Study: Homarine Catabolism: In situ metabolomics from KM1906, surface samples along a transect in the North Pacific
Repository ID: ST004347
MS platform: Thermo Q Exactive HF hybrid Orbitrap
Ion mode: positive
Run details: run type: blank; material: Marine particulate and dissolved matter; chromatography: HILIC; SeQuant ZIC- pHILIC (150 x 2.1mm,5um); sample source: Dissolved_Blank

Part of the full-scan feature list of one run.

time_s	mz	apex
551	82.945	1.2e5
552	80.948	3.1e5
563	86.061	2.5e5
564	191.948	1.2e5
565	189.950	1.3e5
569	64.016	2.4e5
572	148.097	1.5e5
573	102.128	1.2e5
575	70.066	1.5e5
578	96.081	1.6e5
579	89.035	1.6e5
580	191.054	4.4e5
580	75.056	1.8e5
580	169.072	1.1e6
580	61.040	2.3e5
580	115.123	1.7e5
581	213.036	8.9e4
583	152.046	1.1e5
584	75.056	2.0e5
586	100.076	2.1e5
589	96.081	1.5e5
593	87.092	1.2e5
594	204.053	1.0e5
609	205.068	1.2e5
614	100.076	2.3e5
614	112.062	2.1e5
614	75.100	1.9e5
614	70.066	1.5e5
615	119.069	1.8e5
618	111.092	1.9e5
630	62.982	2.1e5
634	106.087	1.1e5
639	130.047	8.4e5
639	152.029	3.6e5
639	174.011	3.5e5
639	124.039	1.4e5
651	157.074	1.1e6
651	111.069	3.1e5
652	64.016	3.6e5
653	156.077	1.8e5
655	137.038	1.9e5
656	93.074	2.4e6
656	90.055	1.3e5
658	100.076	2.1e5
658	86.061	1.7e5
658	218.045	1.7e5
658	112.062	1.3e5
658	294.952	1.0e5
663	100.076	2.1e5
664	111.092	1.8e5
665	106.087	1.0e5
672	194.045	1.5e5
682	75.100	1.7e5
685	431.033	5.1e5
685	397.019	3.0e5
686	353.055	3.2e6
686	375.037	9.1e5
686	453.015	3.7e5
686	474.997	1.5e5
686	352.058	1.1e5
687	141.047	1.5e5
688	62.061	8.8e5
691	75.100	1.6e5
691	96.081	1.2e5
700	61.040	2.2e5
700	365.105	1.8e5
701	62.982	2.4e5
703	106.050	1.7e5
708	76.040	9.7e4
714	92.037	3.4e5
716	218.936	1.3e5
717	356.880	1.3e5
720	100.076	1.9e5
721	309.041	1.5e5
723	75.100	1.6e5
726	100.112	1.9e5
727	64.016	3.7e5
728	278.903	2.3e5
728	111.092	1.8e5
729	62.982	2.7e5
731	100.112	2.0e5
732	128.954	9.0e5
732	137.984	1.0e5
733	367.094	2.0e5
746	64.016	3.2e5
748	189.005	1.8e5
748	461.128	1.5e5
749	377.145	4.6e6
749	372.190	1.8e6
749	376.142	6.3e5
749	167.023	3.2e5
749	371.187	2.5e5
749	399.127	1.9e5
749	521.180	1.9e5
749	731.302	1.7e5
750	100.076	2.0e5
750	549.169	1.0e5
751	111.092	1.9e5
751	393.120	1.4e5
751	571.151	9.7e4
755	60.064	1.8e5
756	173.031	4.2e5
756	127.025	1.3e5
756	195.013	1.2e5
758	216.994	2.6e5
764	64.016	2.9e5
764	62.982	2.8e5
765	124.087	2.8e5
765	278.903	1.8e5
765	218.936	1.1e5
768	62.982	2.7e5
769	72.081	3.0e5
769	168.946	8.8e4
769	112.062	2.7e5
769	100.076	2.7e5
769	75.100	1.7e5
769	212.074	1.3e5
771	119.069	2.1e5
771	70.066	1.5e5
771	356.880	8.4e4
773	124.087	3.1e5
774	62.982	3.2e5
774	97.992	2.3e5
774	95.050	2.1e5
780	111.092	1.8e5
780	234.918	8.6e4
781	128.954	1.1e6
781	100.076	2.1e5
783	92.037	3.2e5
790	75.100	1.6e5
792	111.092	1.9e5
792	98.072	1.5e5
794	144.927	1.0e5
796	100.076	2.0e5
799	124.087	2.9e5
804	75.100	1.4e5
808	400.887	2.5e5
808	474.894	1.1e5
811	391.961	1.1e5
811	322.910	8.4e4
812	396.916	1.9e5
815	97.992	2.4e5
822	124.087	2.8e5
827	97.992	2.2e5
828	62.982	2.9e5
828	72.081	2.0e5
830	75.100	1.4e5
832	246.965	1.2e5
832	287.991	9.0e4
836	124.087	2.7e5
839	72.081	1.7e5
841	62.982	2.7e5
845	92.037	2.8e5
845	62.982	2.4e5
846	111.092	1.7e5
846	98.072	1.5e5
847	124.087	2.6e5
851	111.092	1.8e5
852	164.920	3.7e5
857	262.888	3.8e5
857	100.076	1.8e5
857	382.837	1.0e5
861	119.069	2.2e5
863	137.983	2.4e5
864	133.028	2.0e5
864	257.932	1.6e5
865	124.087	2.7e5
865	252.977	1.5e5
865	248.022	9.5e4
867	220.916	1.1e5
869	183.965	1.4e5
870	142.939	5.8e5
874	75.100	1.6e5
875	112.062	1.7e5
875	100.076	2.2e5
876	72.081	2.1e5
880	124.087	2.8e5
885	278.903	8.8e4
886	272.970	1.4e5
887	62.982	2.6e5
887	98.072	1.8e5
890	92.037	2.9e5
898	400.887	2.4e5
905	92.037	2.7e5
906	97.992	2.4e5
918	396.916	1.9e5
918	474.894	1.0e5
926	100.076	1.8e5
929	100.076	2.0e5
937	124.087	2.4e5
938	322.910	9.3e4
945	124.087	2.5e5
950	100.076	1.8e5
950	391.961	1.5e5
952	60.045	1.4e5
964	72.081	3.0e5
965	100.076	2.7e5
965	112.062	2.4e5
965	70.066	1.5e5
966	124.087	2.1e5
